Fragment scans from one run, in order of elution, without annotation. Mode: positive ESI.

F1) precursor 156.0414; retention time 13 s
72.9375 [19] | 74.0968 [17] | 90.9478 [7] | 108.9582 [2] | 113.9638 [28] | 114.9652 [2] | 130.0632 [11] | 131.9744 [15] | 156.0424 [100]

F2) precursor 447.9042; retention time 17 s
59.0651 [6] | 80.9482 [7] | 90.9771 [12] | 97.0888 [7] | 107.9669 [8] | 163.1501 [6] | 164.9203 [48] | 170.9702 [100] | 223.8857 [7] | 276.8272 [6] | 300.9403 [38] | 357.7774 [7] | 362.9115 [14]

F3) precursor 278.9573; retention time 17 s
56.9653 [8] | 100.9911 [5] | 119.0016 [4] | 144.9808 [6] | 149.0231 [2] | 162.9917 [9] | 164.9209 [16] | 170.9700 [27] | 204.9461 [2] | 210.9593 [2] | 222.9563 [2] | 254.9482 [2] | 272.9593 [7] | 278.9579 [100]

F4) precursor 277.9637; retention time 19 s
56.9653 [78] | 84.9601 [6] | 90.0870 [5] | 100.9910 [43] | 102.9703 [6] | 119.0018 [29] | 144.9812 [49] | 162.9917 [100] | 166.9691 [11] | 170.9701 [9] | 210.9592 [8] | 254.9482 [37] | 261.0278 [6] | 272.9591 [49]

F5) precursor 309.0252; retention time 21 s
81.0712 [2] | 103.0240 [2] | 129.0525 [11] | 147.0505 [9] | 157.0353 [3] | 163.0281 [2] | 165.0605 [3] | 201.0614 [11] | 207.0534 [4] | 211.0580 [100] | 212.0605 [2] | 221.0346 [3] | 290.9516 [3] | 291.0158 [2]

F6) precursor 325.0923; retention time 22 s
119.0022 [3] | 146.9963 [3] | 163.0279 [23] | 173.0787 [28] | 181.0382 [3] | 207.0536 [7] | 217.0382 [13] | 217.1047 [36] | 231.0837 [7] | 235.0341 [4] | 263.0643 [4] | 281.0000 [3] | 307.0826 [15] | 325.0953 [100]

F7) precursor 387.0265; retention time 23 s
94.9356 [4] | 152.0975 [4] | 163.0284 [24] | 179.0003 [5] | 189.0433 [33] | 205.0166 [25] | 207.0546 [100] | 210.9590 [5] | 221.0344 [4] | 261.0642 [22] | 276.1430 [4] | 343.0376 [19] | 369.0181 [16] | 387.0263 [7]

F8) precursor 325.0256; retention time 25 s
73.0292 [7] | 85.0168 [8] | 141.8128 [7] | 143.0017 [9] | 163.0283 [29] | 173.0787 [15] | 177.9291 [8] | 217.0384 [12] | 217.1053 [16] | 231.0842 [100] | 292.9654 [7] | 307.0863 [10] | 317.0747 [7] | 325.0287 [22]

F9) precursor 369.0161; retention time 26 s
119.0019 [6] | 128.9864 [7] | 145.0177 [6] | 163.0282 [44] | 189.0435 [33] | 199.0941 [6] | 207.0547 [100] | 217.0389 [7] | 217.1055 [63] | 261.0648 [38] | 261.1309 [8] | 325.0273 [44] | 351.1092 [18] | 369.0188 [9]

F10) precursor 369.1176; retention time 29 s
173.0786 [6] | 189.0435 [2] | 199.0945 [12] | 217.1052 [30] | 235.0349 [3] | 261.0634 [2] | 261.1309 [15] | 271.1511 [2] | 275.1100 [14] | 279.0607 [8] | 307.0886 [5] | 325.0265 [2] | 351.1092 [13] | 369.1218 [100]

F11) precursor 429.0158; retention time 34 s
58.9223 [2] | 95.0859 [3] | 111.1168 [2] | 179.0009 [19] | 205.0160 [25] | 248.0338 [3] | 249.0422 [100] | 250.0452 [4] | 319.8578 [3] | 411.3606 [3] | 429.0172 [5]

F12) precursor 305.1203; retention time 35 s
215.0900 [5] | 231.0845 [13] | 305.1210 [100]

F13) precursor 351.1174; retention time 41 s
53.2925 [5] | 157.3334 [7] | 164.2769 [6] | 261.1320 [100] | 351.1189 [56]

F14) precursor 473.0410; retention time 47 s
205.0161 [12] | 249.0432 [25] | 278.8386 [6] | 293.0682 [100] | 339.9432 [6] | 357.8217 [6] | 469.7500 [6]

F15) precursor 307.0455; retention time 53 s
116.9632 [8] | 134.9738 [5] | 148.9899 [8] | 179.0003 [18] | 193.0161 [20] | 205.0161 [29] | 219.0316 [21] | 222.0184 [11] | 235.9979 [4] | 249.0421 [100] | 250.0455 [6] | 261.0420 [5] | 263.0584 [8] | 307.0471 [61]

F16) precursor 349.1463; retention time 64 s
75.0856 [3] | 76.9803 [4] | 145.0811 [4] | 185.1250 [4] | 259.1169 [6] | 269.9583 [5] | 275.1103 [19] | 349.1475 [100]

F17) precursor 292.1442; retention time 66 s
259.1154 [100] | 260.1189 [22] | 273.0943 [5] | 292.1447 [18]

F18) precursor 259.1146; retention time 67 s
187.0579 [100] | 188.0612 [4] | 259.1153 [74]

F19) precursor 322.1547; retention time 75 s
303.1413 [100] | 304.1447 [30] | 305.1471 [2] | 322.1555 [17]

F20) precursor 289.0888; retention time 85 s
76.9841 [3] | 89.0663 [3] | 168.9098 [3] | 229.0513 [6] | 231.0838 [7] | 257.0632 [13] | 289.0898 [100]

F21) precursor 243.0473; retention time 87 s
171.0266 [100] | 239.0242 [5] | 243.0480 [53]

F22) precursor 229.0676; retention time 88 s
84.9599 [14] | 138.9054 [3] | 229.0688 [100]

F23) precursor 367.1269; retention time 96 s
128.1478 [6] | 207.0544 [11] | 233.0710 [16] | 251.0814 [7] | 277.0966 [31] | 292.0795 [8] | 321.1218 [100]

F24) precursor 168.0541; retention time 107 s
56.9653 [4] | 91.0228 [4] | 104.0307 [8] | 105.9631 [4] | 113.0361 [10] | 117.0385 [12] | 126.0439 [50] | 133.0335 [4] | 139.0517 [100] | 146.0413 [17] | 148.0570 [11] | 155.0469 [4] | 163.0280 [4] | 168.0545 [51]

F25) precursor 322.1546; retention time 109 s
163.0278 [2] | 207.0537 [2] | 233.0700 [3] | 261.1314 [3] | 262.1338 [2] | 263.1358 [9] | 264.1384 [2] | 277.0954 [2] | 303.1413 [100] | 304.1447 [28] | 305.1464 [2] | 322.1512 [20]

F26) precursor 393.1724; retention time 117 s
89.1121 [7] | 249.1945 [7] | 251.1012 [8] | 259.1149 [9] | 262.9833 [7] | 282.8053 [8] | 319.1375 [28] | 375.1246 [12] | 388.1353 [9] | 393.1732 [100]

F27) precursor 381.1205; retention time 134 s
116.9634 [4] | 134.9741 [3] | 179.0004 [17] | 205.0161 [26] | 222.0188 [6] | 248.0337 [6] | 249.0422 [34] | 275.0578 [5] | 292.0602 [6] | 293.0681 [28] | 307.0838 [5] | 337.0947 [33] | 338.0977 [3] | 381.1212 [100]

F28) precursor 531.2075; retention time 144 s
81.0332 [1] | 81.0700 [2] | 83.0494 [2] | 97.0652 [2] | 101.0598 [2] | 437.2360 [100] | 438.2408 [13] | 467.2495 [17] | 531.2128 [12]

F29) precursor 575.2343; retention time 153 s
79.0546 [4] | 81.0337 [8] | 81.0701 [2] | 83.0495 [4] | 93.0697 [3] | 95.0494 [2] | 105.0700 [2] | 131.0853 [3] | 435.2233 [9] | 481.2629 [100] | 482.2671 [9] | 511.2716 [12] | 554.0074 [3] | 575.2321 [12]

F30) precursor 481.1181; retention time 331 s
116.9635 [5] | 179.0003 [9] | 229.0889 [4] | 231.1047 [4] | 275.1305 [29] | 299.1294 [6] | 301.1459 [82] | 302.1490 [5] | 318.1603 [5] | 319.1568 [100] | 320.1593 [8] | 355.1577 [4] | 371.1528 [8] | 481.1212 [16]

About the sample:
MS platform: Q Exactive
Run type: blank
Method: C18 RP-UHPLC Q Exactive positive
Data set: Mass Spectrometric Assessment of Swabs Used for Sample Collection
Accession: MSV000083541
